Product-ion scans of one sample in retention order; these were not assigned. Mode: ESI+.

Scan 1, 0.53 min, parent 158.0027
125.0027 999
111.9686 107
106.9923 901
97.0081 581
78.9977 217

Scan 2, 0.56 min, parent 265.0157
242.0002 68
218.9837 999
203.1025 115
200.9729 232
190.9887 81
144.0655 62

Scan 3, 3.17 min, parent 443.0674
443.0673 279
408.1344 42
315.1553 60
245.1132 999
244.1054 258
230.0896 66
198.9614 403
198.1000 64
186.1001 92
185.0922 480

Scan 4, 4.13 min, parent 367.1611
367.1568 550
350.1227 41
349.1349 90
335.1238 71
331.1198 44
322.1397 999
303.1240 60
278.1501 98
188.0820 262
162.1026 81

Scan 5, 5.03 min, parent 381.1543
364.1393 389
363.1484 999
349.1382 724
345.1338 473
335.1506 394
317.1387 720
303.1252 618
299.1283 494
285.1125 547
271.1331 454
257.1173 677
250.0839 448
243.1007 450
229.1217 554
215.1060 442
199.1117 379
157.1013 384
104.0710 387

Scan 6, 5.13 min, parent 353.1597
353.1635 634
335.1511 999
335.1135 413
321.1427 476
317.1389 719
307.1542 501
289.1436 761
275.1285 536
271.1331 546
257.1169 461
247.1326 685
243.1377 437
229.1219 621
215.1065 482
201.1271 438
201.0907 475
187.1118 461
173.0960 448

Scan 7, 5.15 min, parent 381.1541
363.1467 999
349.1377 612
345.1334 447
331.1245 458
317.1388 632
303.1258 518
299.1283 395
285.1129 399
271.1332 473
257.1177 479
250.0838 775
229.1215 483
215.1065 492
138.0550 980
119.0858 436
105.0703 515
104.0711 613
86.0970 526

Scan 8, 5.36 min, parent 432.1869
432.1852 777
397.1480 999
383.1331 535
379.1378 788
369.1545 477
365.1230 863
351.1435 853
347.1123 518
337.1278 902
333.1332 493
319.1176 931
305.1021 431
301.1073 430
291.1226 502
277.1072 457
273.1125 530
259.0966 414
231.1009 444

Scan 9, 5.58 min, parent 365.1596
365.1638 999
347.2308 414
347.1510 693
329.1385 447
319.1548 574
301.1443 677
287.1287 579
283.1334 377
259.1320 394
255.1381 354
241.1221 457
227.1064 425
199.1115 383
185.0960 382
171.1167 380
157.1012 363
126.0915 592
81.0705 476

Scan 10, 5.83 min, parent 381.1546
381.1505 999
363.1817 627
363.1444 738
345.1707 685
345.1332 697
331.1188 584
317.1752 554
317.1387 819
303.1235 835
285.1127 692
275.1283 648
271.1333 580
257.1176 865
243.1016 734
229.1223 782
215.1062 848
173.0961 595
157.1011 555

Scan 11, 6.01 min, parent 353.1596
353.1562 677
336.1505 576
335.1488 999
317.1385 660
307.1544 641
293.1392 529
289.1441 846
275.1282 979
257.1172 751
247.1327 528
243.1378 522
233.1169 526
229.1222 915
215.1067 768
201.0910 524
187.1119 711
173.0962 641
159.1169 532

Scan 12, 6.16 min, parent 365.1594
365.1637 999
347.1494 531
333.1393 299
319.1541 407
305.1397 337
301.1435 527
287.1281 595
273.1487 306
269.1172 342
259.1329 392
245.1163 328
241.1221 456
227.1068 439
213.1274 341
199.1118 378
173.0959 339
171.1168 346
157.1012 410

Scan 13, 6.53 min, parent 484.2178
467.1957 469
449.1786 999
435.1687 440
431.1633 570
421.1931 400
417.1540 664
403.1769 600
399.1412 391
389.1602 599
371.1488 686
357.1330 479
343.1544 437
325.1439 374
311.1275 427
297.1125 381
283.1333 407
184.0733 789
104.1074 852

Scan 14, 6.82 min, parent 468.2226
451.2029 584
433.1866 999
419.1749 472
415.1704 551
405.1971 445
401.1616 608
391.1785 369
387.1819 650
373.1663 488
373.1231 441
359.1494 347
355.1547 696
341.1384 430
327.1595 435
313.1440 401
299.1282 347
295.1331 417
184.0735 489

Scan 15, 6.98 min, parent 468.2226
451.2010 674
433.1839 999
419.1756 541
415.1699 560
405.1960 376
401.1604 554
387.1798 545
373.1661 656
355.1547 676
341.1387 472
327.1595 355
313.1438 426
309.1487 356
295.1328 405
184.0729 543
119.0857 358
107.0860 390
104.1074 497

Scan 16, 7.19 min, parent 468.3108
468.3119 999
451.2019 92
433.1845 146
419.1766 70
415.2245 57
415.1677 80
405.1929 66
401.1601 91
391.1777 60
387.1803 81
373.1666 101
355.1544 87
341.1390 66
327.1602 76
313.1439 68
295.1333 68
146.0961 61
107.0860 59

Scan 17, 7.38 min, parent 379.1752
379.1750 921
361.1646 785
329.1386 614
319.1545 647
315.1597 554
301.1436 999
287.1282 561
283.1332 559
269.1537 532
259.1331 562
255.1380 788
241.1227 811
227.1066 624
213.1272 533
199.1119 641
157.1013 549
107.0858 572
93.0704 585

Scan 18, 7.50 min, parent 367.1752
350.1664 583
335.1502 667
317.1375 639
289.1436 902
271.1331 614
261.1487 597
257.1178 551
247.1328 597
243.1381 833
229.1220 999
215.1067 701
201.1273 606
173.0960 624
159.1170 550
145.1010 724
119.0857 739
107.0859 603
95.0860 580

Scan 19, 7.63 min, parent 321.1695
321.1681 999
303.1581 614
302.7131 521
302.2113 449
275.1631 320
261.1480 357
257.1529 450
243.1381 378
243.1015 240
229.1216 275
215.1069 259
201.1272 252
187.1122 252
173.0963 292
159.1169 295
145.1012 318
119.0857 265
107.0858 236

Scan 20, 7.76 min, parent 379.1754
379.1738 999
361.1622 536
347.1491 533
329.1384 492
301.1435 681
287.1283 424
283.1331 471
269.1175 507
255.1381 600
241.1229 599
227.1072 506
213.1277 472
199.1117 458
185.1323 435
173.0961 480
171.1169 549
157.1014 546
119.0858 430

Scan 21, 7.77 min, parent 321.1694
321.1679 999
303.1593 253
302.7131 302
302.2116 304
275.1644 118
261.1488 167
257.1537 161
243.1382 215
215.1428 127
215.1071 130
201.1276 120
201.0909 166
173.0961 127
145.1013 123
119.0857 122
107.0859 130
105.0702 129
93.0704 114

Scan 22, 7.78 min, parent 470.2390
470.2344 683
435.2033 690
434.2561 999
421.1867 485
421.1370 446
403.1781 598
385.1646 483
375.1828 618
375.1389 408
357.1697 410
343.1527 503
343.1205 404
315.1545 400
297.1482 430
149.0963 411
119.0858 403
109.0652 486
107.0857 430

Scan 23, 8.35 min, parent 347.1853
347.1856 999
329.1748 713
311.1644 340
301.1799 392
287.1642 470
283.1691 358
269.1538 392
241.1223 341
227.1069 353
171.1169 306
157.1013 341
153.1274 611
135.1169 376
135.0806 316
107.0860 409
105.0703 372
93.0704 461
81.0706 339

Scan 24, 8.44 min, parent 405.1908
405.1889 999
387.1747 358
373.1636 373
327.1590 395
281.1537 358
225.1279 369
183.1171 309
157.1014 327
149.0965 297
133.1012 351
119.0857 429
109.0652 481
107.0859 395
105.0704 374
95.0858 334
95.0495 328
93.0704 399
81.0706 312

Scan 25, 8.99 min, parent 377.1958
377.1956 926
359.1861 500
345.1696 568
327.1586 544
317.1748 422
299.1639 645
285.1481 434
281.1536 433
171.1165 443
145.1012 447
133.1014 505
123.1170 459
119.0856 465
105.0702 461
98.0970 528
93.0705 494
84.0814 999
81.0705 481

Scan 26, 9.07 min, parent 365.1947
365.1942 999
347.1849 137
333.1703 64
321.2043 57
315.1597 63
287.1646 81
269.1537 59
213.1276 62
185.0959 56
171.1167 69
159.1170 61
157.1012 75
145.1010 63
133.1013 69
119.0857 64
107.0859 71
105.0702 63
93.0704 70

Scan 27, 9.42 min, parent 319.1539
319.1524 999
301.1801 670
287.1642 601
287.1282 832
273.1850 648
259.1691 430
259.1326 731
241.1223 719
227.1066 451
217.1224 423
213.1273 518
199.1117 511
185.1326 480
171.1167 593
157.1011 550
145.1014 450
137.0961 491
107.0858 505

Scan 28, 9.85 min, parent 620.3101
620.3175 999
602.3085 319
285.2225 222
267.2106 258
201.1633 210
184.0736 241
171.1170 280
159.1170 242
145.1012 263
133.1011 258
131.0856 340
119.0861 297
107.0859 250
105.0703 223
95.0859 280
93.0705 313
91.0550 261
81.0705 317

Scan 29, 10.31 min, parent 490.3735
490.3718 999
132.1020 187
104.1074 948

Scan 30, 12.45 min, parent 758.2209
503.1089 47
429.0889 111
415.0356 129
359.0283 348
355.0698 123
344.9765 188
299.0617 999
285.0097 95
283.0302 74
281.0508 159
239.0949 239
227.0215 41
225.0430 209
221.0842 104
167.0555 358
149.0449 243
91.0579 369

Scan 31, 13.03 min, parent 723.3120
687.3323 338
607.4115 999
593.3925 224
531.5568 57
244.7444 49
132.1056 54
95.0859 44
84.9024 46

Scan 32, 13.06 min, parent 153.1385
153.1386 507
140.9755 134
135.9702 260
130.0168 75
118.9676 63
117.9598 539
115.9644 51
112.0183 202
111.9687 59
102.0223 53
101.0116 213
100.0147 126
98.0077 444
89.0025 999
88.0048 74
79.9971 63

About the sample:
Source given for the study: environmental samples
Instrument: Q Exactive
Preparation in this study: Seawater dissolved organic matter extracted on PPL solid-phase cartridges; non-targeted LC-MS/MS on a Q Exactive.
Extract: PPL solid-phase extraction
Setting: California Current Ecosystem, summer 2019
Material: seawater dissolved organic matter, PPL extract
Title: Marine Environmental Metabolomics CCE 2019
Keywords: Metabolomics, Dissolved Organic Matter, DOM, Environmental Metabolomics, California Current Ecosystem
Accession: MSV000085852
